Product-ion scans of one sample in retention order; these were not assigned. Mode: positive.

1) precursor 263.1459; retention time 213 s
104.0541[1000]
56.0505[525]
61.0117[243]
263.1461[188]
86.0974[158]
215.1415[93]
132.1031[75]
74.0609[74]
217.1393[51]
143.1492[31]
78.9237[30]
55.9013[21]

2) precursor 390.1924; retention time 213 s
102.0562[1000]
259.0954[941]
231.1003[655]
84.0455[652]
86.0977[432]
168.0671[287]
88.0405[284]
172.0627[261]
132.1035[205]
84.0819[191]
136.0415[177]
70.0297[154]
196.0629[132]
130.0516[128]
113.0245[114]
60.0454[105]
186.0783[98]
390.1893[96]
243.1359[96]
85.0294[82]
56.0503[77]
144.0678[75]
197.1301[72]
108.0454[71]
171.0751[61]
165.8441[59]
126.0558[58]
235.8773[57]

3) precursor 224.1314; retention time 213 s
224.1308[1000]
93.0710[616]
165.0566[387]
121.0663[213]
79.0552[193]
91.0554[159]
58.0661[141]
60.0817[105]
119.0504[83]
155.9763[38]
95.0502[35]
103.0555[32]
113.9648[30]
159.9714[24]
200.9743[23]
53.0394[21]
96.9384[16]
105.0461[16]
177.9577[15]
77.0396[14]
141.9601[14]
127.8551[13]

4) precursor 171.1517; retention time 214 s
171.1512[1000]
72.0453[857]
89.0720[752]
148.9788[491]
89.9410[279]
83.0865[277]
130.9679[271]
55.0551[234]
153.0928[153]
111.0817[143]
67.0552[143]
107.9518[133]
111.0455[128]
125.0974[92]
83.0502[85]
81.0705[67]
71.9301[66]
109.1024[63]
125.9626[53]
97.0661[50]
79.0549[43]
87.0452[40]
107.0865[39]
135.0817[37]
93.0708[34]
71.0382[32]

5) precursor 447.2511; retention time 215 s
72.0817[1000]
229.1210[375]
201.1258[345]
219.1366[328]
86.0974[263]
102.0563[184]
132.1032[178]
60.0453[141]
84.0454[106]
55.0552[90]
173.1301[75]
316.1523[65]
126.0564[47]
429.2387[45]
183.1149[41]
447.2480[39]
330.1685[33]
171.0786[24]
266.1525[24]
156.1032[23]
84.0816[23]
56.0505[21]

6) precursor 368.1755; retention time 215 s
133.0665[1000]
297.1155[228]
177.0568[204]
279.1042[175]
195.0676[154]
123.0453[144]
149.0617[124]
105.0711[120]
107.0507[97]
161.0612[90]
163.0776[81]
253.0898[64]
237.0935[52]
255.1055[51]
137.0610[50]
131.0508[50]
270.2768[43]
217.0560[40]
84.0226[36]

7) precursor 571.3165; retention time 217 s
70.0660[1000]
230.1163[840]
72.0817[232]
86.0976[185]
215.1424[132]
213.0904[105]
133.0626[66]
102.0562[64]
243.1360[56]
197.1316[49]
129.0672[42]
342.2102[34]
84.0453[34]
329.1870[32]
271.7585[31]
308.8184[31]
170.1197[30]
555.1613[28]
80.0522[25]

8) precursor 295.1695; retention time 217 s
136.0774[1000]
91.0553[191]
119.0507[151]
295.1688[91]
86.0974[42]
121.0664[23]

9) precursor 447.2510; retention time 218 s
72.0817[1000]
219.1366[405]
229.1210[383]
201.1259[368]
86.0975[246]
132.1036[187]
102.0562[184]
60.0453[147]
173.1307[102]
84.0454[97]
316.1543[82]
55.0552[79]
429.2392[58]
126.0566[54]
183.1154[37]
447.2505[34]
171.0787[28]
330.1712[28]
348.1816[23]

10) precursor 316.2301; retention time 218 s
72.0817[1000]
86.0975[512]
102.0927[428]
171.1514[373]
199.1466[253]
116.0721[117]
199.1834[105]
227.1783[83]
84.0817[73]
123.1185[69]
55.0551[68]
81.0708[67]
128.1087[38]
70.0659[37]
69.0710[33]
115.0408[33]
203.1427[31]
123.0458[30]
67.0551[27]
299.2640[27]
60.0453[27]
217.1572[27]
62.0609[25]
173.1312[24]
170.1955[24]
193.8596[22]

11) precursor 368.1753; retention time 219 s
133.0665[1000]
279.1039[196]
177.0565[188]
195.0679[176]
297.1159[173]
107.0504[168]
105.0709[103]
253.0892[84]
267.1056[78]
149.0611[76]
255.1039[74]
237.0937[68]
165.0573[60]
161.0615[50]
203.0730[50]
121.0666[48]
175.0775[48]
137.0617[44]
147.0463[43]
317.3933[40]
89.8724[36]

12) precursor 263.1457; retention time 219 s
104.0541[1000]
56.0504[606]
61.0116[315]
263.1449[156]
120.0823[139]
116.0721[123]
86.0974[63]
215.1415[60]
74.0609[57]
132.1038[42]
70.0662[40]
217.1398[34]
107.0505[32]
209.1201[28]
191.1087[28]
227.1320[24]

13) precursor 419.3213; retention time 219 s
71.0865[1000]
149.0253[810]
57.0708[459]
85.1023[379]
339.2326[92]
72.0818[87]
167.0368[82]
86.0977[67]
74.0610[53]
143.1383[50]
84.0820[46]
70.0662[45]
80.0767[43]

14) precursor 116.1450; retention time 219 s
116.1449[1000]
74.0973[445]
70.0661[118]
72.0818[29]
72.0452[16]
74.9383[14]
98.0978[14]
71.9047[12]
57.0708[12]

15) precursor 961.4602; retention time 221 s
70.0660[1000]
230.1160[655]
102.0562[644]
60.0453[635]
86.0974[544]
84.0454[477]
157.0628[385]
732.3494[305]
72.0816[302]
217.0845[300]
129.0673[291]
633.2779[249]
199.0743[234]
147.0782[232]
189.0890[197]
259.0955[193]
329.1850[184]
197.1309[160]
126.0565[159]
226.0842[157]
241.0851[150]
213.0896[145]
171.0786[134]
130.0514[132]
346.1278[131]
215.1413[126]
714.3395[120]
244.0956[118]

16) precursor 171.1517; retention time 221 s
171.1512[1000]
72.0453[895]
89.0720[835]
148.9788[500]
83.0866[325]
130.9682[264]
55.0552[252]
111.0456[251]
89.9410[229]
107.0507[182]
107.9517[164]
107.0867[101]
153.0930[97]
79.0551[88]
111.0817[86]
99.0452[86]
125.0976[86]
125.9627[82]
71.9302[79]
93.0710[55]
125.0610[53]
153.0565[43]
55.0188[41]
72.9377[37]
57.0344[36]
86.0976[31]
71.9231[30]
148.1036[30]

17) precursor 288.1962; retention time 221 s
86.0975[1000]
143.1196[412]
72.0817[390]
129.1040[371]
171.1149[241]
207.1042[156]
157.0992[150]
225.1152[122]
75.0561[120]
147.0819[95]
118.0879[90]
189.0931[89]
223.0995[74]
69.0707[69]
253.1101[66]
107.0505[64]
132.1035[59]
151.0772[53]
179.0730[52]
175.1105[48]
163.0775[47]
157.0662[46]
129.0714[44]
98.0612[43]
70.0661[43]
55.0551[35]
135.0821[28]
158.2033[27]

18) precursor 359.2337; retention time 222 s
86.0974[1000]
72.0817[781]
132.1035[641]
83.0613[606]
182.1311[588]
341.2221[575]
183.1151[512]
84.0453[441]
210.1264[225]
228.1375[221]
138.0931[214]
200.1412[212]
155.1199[135]
118.0880[133]
101.0721[115]
196.1464[109]
129.0674[97]
197.1307[83]
242.1526[74]
342.2062[72]
211.1109[70]
224.1418[60]
129.1039[54]
359.2328[53]
186.2063[45]
256.1010[45]
55.0553[43]
269.1874[43]

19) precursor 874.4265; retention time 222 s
70.0660[1000]
102.0563[845]
230.1162[561]
84.0454[448]
86.0975[441]
157.0629[280]
60.0454[270]
546.2482[254]
645.3149[230]
286.1063[206]
72.0817[203]
189.0892[165]
259.0966[161]
147.0780[156]
329.1857[155]
129.0677[155]
199.0741[150]
126.0563[148]
241.0853[145]
197.1316[140]
175.0735[134]
130.0516[118]
213.0909[105]
217.0844[99]
433.1638[89]
627.3015[80]
133.0625[76]
317.1505[75]

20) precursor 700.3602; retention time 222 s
230.1162[1000]
70.0660[961]
86.0975[456]
84.0454[254]
102.0561[247]
231.1003[247]
259.0962[227]
372.1807[226]
241.0843[155]
213.0899[122]
72.0816[121]
471.2510[113]
167.0838[88]
354.1698[71]
133.0627[64]
329.1858[62]
443.2543[58]
195.0792[56]
129.0678[52]
168.0680[49]
326.1749[47]
425.2437[34]
571.9087[26]
282.2480[26]

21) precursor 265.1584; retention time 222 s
72.0817[1000]
120.0823[110]
166.0883[101]
55.0552[92]
265.1574[48]

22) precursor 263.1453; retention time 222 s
104.0541[1000]
120.0822[883]
116.0720[756]
56.0504[496]
263.1425[350]
61.0116[318]
70.0660[272]
227.1307[123]
209.1197[121]
191.1093[111]
86.0976[108]
157.0621[82]
97.0410[81]
173.0972[74]
74.0610[72]
215.1429[68]
107.0507[64]
83.0502[56]
91.0558[52]
232.7817[52]
173.9357[49]
121.1023[49]
79.0416[41]

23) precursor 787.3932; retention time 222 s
70.0660[1000]
217.0846[565]
230.1162[529]
189.0890[526]
558.2849[330]
459.2151[241]
102.0562[231]
346.1279[231]
86.0976[229]
126.0562[201]
154.0520[189]
72.0817[184]
84.0455[163]
60.0453[158]
171.0784[155]
445.1995[93]
329.1861[92]
197.1310[86]
144.0674[74]
213.0884[67]
133.0626[60]
572.6949[54]
129.0683[53]
441.2484[49]
132.1331[47]
215.1418[47]
540.2704[46]
227.1263[45]

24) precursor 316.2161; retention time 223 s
102.0926[1000]
316.2154[530]
123.1183[192]
81.0709[152]
84.0817[90]
62.0609[56]
115.0403[54]
128.1084[39]
86.0976[34]
58.0661[27]
175.0778[27]
95.0862[24]
121.1022[23]
57.0709[23]
67.0550[23]
69.0711[22]
70.0658[21]

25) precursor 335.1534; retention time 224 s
123.0456[1000]
175.0775[648]
299.1310[442]
149.0614[278]
163.0773[139]
193.0878[95]
137.0613[95]
105.0713[66]
160.0544[62]
161.0620[61]
299.0988[61]
107.0506[59]
81.0711[56]
70.0660[53]
125.0616[50]
133.0664[47]
68.9981[43]
135.0820[43]
129.0714[42]
151.0771[35]
91.0552[34]
67.0551[34]
198.9651[33]
95.0499[30]
103.1140[29]

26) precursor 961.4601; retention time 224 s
70.0660[1000]
60.0453[799]
102.0563[460]
230.1161[444]
84.0454[442]
86.0974[406]
732.3508[330]
157.0623[279]
217.0852[279]
129.0675[260]
199.0743[229]
633.2761[224]
189.0896[221]
72.0816[203]
259.0954[189]
241.0847[178]
147.0783[152]
171.0789[139]
244.0967[137]
213.0893[136]
714.3359[136]
126.0564[133]
226.0848[132]
215.1406[131]
329.1866[127]
615.2706[113]
130.0514[109]
197.1310[103]

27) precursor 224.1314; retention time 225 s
224.1309[1000]
93.0711[575]
165.0566[322]
121.0663[207]
79.0552[158]
91.0553[145]
58.0661[109]
60.0817[85]
119.0505[68]
155.9768[38]
95.0505[36]
200.9746[33]
113.9649[27]
159.9710[25]
141.9606[24]
53.0395[20]
103.0558[20]
105.0462[19]
159.9478[18]
177.9589[17]
124.0363[14]
152.9619[14]
200.9429[13]
139.9787[13]
116.0889[12]
84.9943[12]

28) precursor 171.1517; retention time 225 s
171.1513[1000]
72.0453[945]
89.0720[879]
148.9789[389]
83.0864[280]
130.9681[227]
89.9409[221]
55.0551[180]
111.0455[166]
107.9517[125]
71.9302[61]
125.9625[54]
107.0868[53]
79.0551[49]
125.0622[43]
153.0929[40]
112.9999[27]
134.1705[25]

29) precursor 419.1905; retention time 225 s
339.2313[1000]
71.0864[782]
149.0252[716]
276.1996[503]
57.0709[494]
85.1022[412]
84.0817[372]
258.1887[201]
321.2212[190]
275.2145[127]
134.0981[89]
86.0976[86]
148.1138[82]
210.1511[82]
80.0505[81]
127.1503[71]
146.0978[70]
339.2683[68]
72.0816[60]
347.1564[47]
156.1571[47]
400.8372[45]
375.9265[44]
70.0062[35]

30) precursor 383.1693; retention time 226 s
383.1681[1000]
178.0709[372]
192.0870[316]
159.1064[117]
70.0660[103]
296.1216[68]
194.1026[66]
281.1008[56]
206.1028[52]
116.0725[51]
122.0047[40]
225.0604[37]
146.9721[35]
61.9667[32]

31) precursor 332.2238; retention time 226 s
173.1306[1000]
201.1257[492]
72.0816[462]
74.0609[299]
101.0721[259]
86.0975[235]
128.1086[162]
187.1464[92]
56.0504[89]
84.0454[88]
203.1304[78]
116.0720[74]
259.1929[71]
69.0708[63]
129.1035[63]
110.0977[58]
58.0659[57]
139.1135[57]
121.1026[55]
215.1419[44]
55.0551[43]
132.1039[34]
131.1017[26]
73.0405[25]
70.0661[24]
97.0660[23]

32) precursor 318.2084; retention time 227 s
159.1148[1000]
72.0817[625]
187.1102[429]
86.0974[273]
173.1307[227]
60.0453[209]
114.0927[207]
87.0563[166]
201.1263[101]
132.1044[58]
55.0552[52]
193.7816[25]
301.3440[25]
186.0782[24]
86.0250[23]
61.0621[22]

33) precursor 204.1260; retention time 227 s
109.0662[1000]
169.0879[764]
123.0820[293]
81.0709[276]
141.0927[111]
187.0988[96]
111.0454[91]
127.0768[57]
151.0768[43]
95.0867[36]
79.0553[35]
99.0813[25]
141.1029[22]
151.1796[20]

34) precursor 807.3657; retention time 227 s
167.0836[1000]
102.0563[675]
84.0455[655]
83.0615[367]
56.0504[286]
214.1035[220]
243.0836[182]
215.0871[152]
184.1107[152]
242.0983[144]
166.0995[143]
201.0896[139]
104.0541[137]
86.0975[128]
372.1253[126]
443.1641[123]
101.0722[123]
61.0117[117]
122.0619[109]
183.0789[109]
389.1519[103]
173.0946[99]
589.2347[95]
807.3605[92]
132.1037[78]
460.1916[75]
232.1139[74]
155.0834[72]

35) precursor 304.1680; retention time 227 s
72.0817[1000]
159.0937[937]
188.0730[633]
287.1424[562]
132.0823[533]
205.0996[472]
144.0827[442]
304.1690[239]
170.0623[214]
146.0616[212]
130.0668[208]
55.0552[160]
113.0612[98]
116.0720[86]
107.0502[69]
142.0674[68]
259.1473[62]
98.0611[59]
127.0775[51]
118.0668[46]
208.8856[44]
69.0705[43]
101.0612[42]
226.8969[40]
117.0585[34]
111.1187[34]
87.9934[33]
127.0867[30]

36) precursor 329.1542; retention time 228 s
136.0774[1000]
91.0554[178]
119.0507[144]
120.0824[81]
166.0882[50]
70.0661[45]
329.1540[33]
146.0618[21]

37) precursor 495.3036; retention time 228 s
495.3024[1000]
84.0818[346]
112.1135[296]
225.0936[257]
100.0769[241]
155.1200[181]
253.0888[107]
72.0816[79]
466.2767[77]
98.0976[73]
478.2748[70]
113.0723[70]
129.1400[67]
70.0661[57]
213.0928[55]
421.2194[50]
271.0984[50]
58.0660[47]
110.0979[46]
56.0504[45]
225.1142[31]
452.2615[29]
211.0781[28]
86.0972[26]
84.0453[25]
82.0660[23]
120.0821[22]
277.1242[22]

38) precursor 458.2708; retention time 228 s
458.2699[1000]
72.0817[657]
206.1202[418]
222.1153[402]
123.0455[350]
107.0505[314]
165.0567[137]
221.1311[88]
86.0974[80]
100.0768[77]
70.0660[76]
205.1352[65]
136.0769[61]
112.1135[53]
149.0622[45]
120.0825[36]
238.2687[33]
82.8788[32]
59.0527[26]

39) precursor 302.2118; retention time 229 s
72.0817[1000]
143.1198[726]
86.0975[592]
171.1148[499]
157.1354[242]
185.1306[132]
132.1036[60]
55.0552[55]
231.1736[29]
282.8254[24]
97.0299[24]
225.9550[23]
145.0010[21]

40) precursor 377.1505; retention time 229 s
377.1498[1000]
243.0904[614]
172.0892[248]
216.0793[123]
69.0343[122]
57.0345[100]
198.0684[54]
99.0453[46]
71.0500[41]
200.0843[41]
73.0293[38]
61.0293[37]
359.1397[33]
75.0449[30]
71.0139[25]
72.0815[23]
81.0343[22]
145.0778[22]
137.0621[20]
53.0394[20]
194.8011[17]

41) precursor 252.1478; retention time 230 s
217.1098[1000]
173.0827[602]
111.0456[474]
101.0608[262]
155.0727[260]
83.0500[180]
55.0552[178]
129.0562[106]
235.1199[97]
193.0884[68]
199.0997[63]
89.0604[60]
65.9281[44]
127.0775[42]
88.9352[40]
58.0664[36]

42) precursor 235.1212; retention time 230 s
86.0975[1000]
173.0830[125]
111.0456[103]
217.1097[86]
101.0610[62]
155.0723[55]
55.0552[44]
83.0503[43]
58.0660[38]
129.0564[31]

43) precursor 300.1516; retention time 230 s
265.1136[1000]
102.0927[604]
81.0709[588]
193.1406[301]
123.1185[297]
95.0865[272]
137.1339[262]
216.1261[211]
84.0820[169]
202.1100[135]
67.0552[133]
71.0500[120]
99.0451[114]
159.0671[108]
155.1451[97]
62.0609[97]
145.0514[86]
115.0406[76]
247.1017[69]
103.0963[60]
57.0710[57]
79.0550[48]
89.0609[41]
58.0661[41]
128.1091[39]
152.1423[37]
77.9730[32]

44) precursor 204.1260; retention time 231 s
109.0662[1000]
169.0880[788]
123.0820[303]
81.0708[272]
111.0454[110]
187.0982[96]
141.0928[78]
127.0770[58]
79.0551[54]
99.0815[32]
95.0866[32]
151.0772[29]
139.9838[22]
183.9876[22]

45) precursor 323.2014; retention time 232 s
217.1575[1000]
84.0818[757]
107.0504[648]
129.1038[608]
323.2001[325]
130.0880[233]
131.0543[203]
193.1111[157]
147.1146[157]
83.0502[71]
199.1463[70]
79.0553[64]
71.0501[61]
154.1253[58]
74.9910[44]
81.0707[41]
56.9058[40]
169.9925[39]
51.9043[38]

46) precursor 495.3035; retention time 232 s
495.3025[1000]
84.0818[263]
112.1135[263]
100.0769[202]
225.0937[199]
155.1197[162]
253.0892[90]
466.2761[80]
98.0978[69]
421.2169[65]
113.0723[61]
271.1001[54]
213.0938[51]
56.0505[48]
58.0660[42]
478.2780[40]
129.1401[38]
72.0816[35]
452.2606[33]
110.0977[32]
211.0777[25]
70.0658[22]
350.1783[20]
324.1646[18]
229.2044[17]
131.0506[15]
251.0738[13]
82.0661[12]

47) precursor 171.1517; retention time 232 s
171.1514[1000]
72.0453[979]
89.0720[888]
148.9787[367]
83.0865[293]
89.9410[258]
130.9679[195]
55.0551[192]
107.9519[121]
111.0454[87]
71.9302[81]
107.0867[75]
111.0818[75]
125.0979[61]
153.0928[53]
125.9623[51]
109.0660[38]
79.0553[36]
72.9378[34]

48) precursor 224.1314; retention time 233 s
224.1308[1000]
93.0711[676]
165.0567[381]
79.0552[235]
121.0661[224]
91.0552[204]
58.0661[149]
119.0509[98]
60.0816[84]
95.0502[43]
105.0461[40]
113.9650[32]
200.9749[28]
141.9609[27]
53.0395[27]
155.9760[22]
77.0395[22]
159.9708[20]
177.9588[19]
103.0552[17]
137.9661[16]
142.9500[15]

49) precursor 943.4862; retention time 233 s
70.0660[1000]
155.0833[557]
284.1278[449]
127.0882[230]
72.0818[192]
730.3727[165]
86.0974[159]
102.0562[147]
397.2123[92]
186.1257[61]
256.1320[59]
84.0455[52]
197.1316[52]
496.2810[49]
243.1375[46]
709.3973[45]
187.0748[44]
215.1405[41]
141.1046[34]
211.2147[34]
87.0559[34]
106.0513[32]
349.3204[32]

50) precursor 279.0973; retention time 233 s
279.0966[1000]
149.0252[694]
219.0596[381]
201.0489[265]
173.0536[68]
58.0659[60]
124.0881[27]
99.0456[25]
204.0462[20]
271.9727[19]
123.1188[19]
261.2029[19]
67.0548[18]
81.0708[18]
207.7955[18]
57.0707[17]

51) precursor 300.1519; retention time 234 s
265.1136[1000]
81.0708[332]
95.0865[284]
137.1342[242]
155.1449[126]
71.0501[113]
67.0552[78]
247.0623[70]
69.0708[66]
247.1025[56]
102.0928[55]
57.0710[44]
218.0842[40]
55.0550[38]
107.0338[36]

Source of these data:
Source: Mus musculus
Acquired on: Q Exactive
Study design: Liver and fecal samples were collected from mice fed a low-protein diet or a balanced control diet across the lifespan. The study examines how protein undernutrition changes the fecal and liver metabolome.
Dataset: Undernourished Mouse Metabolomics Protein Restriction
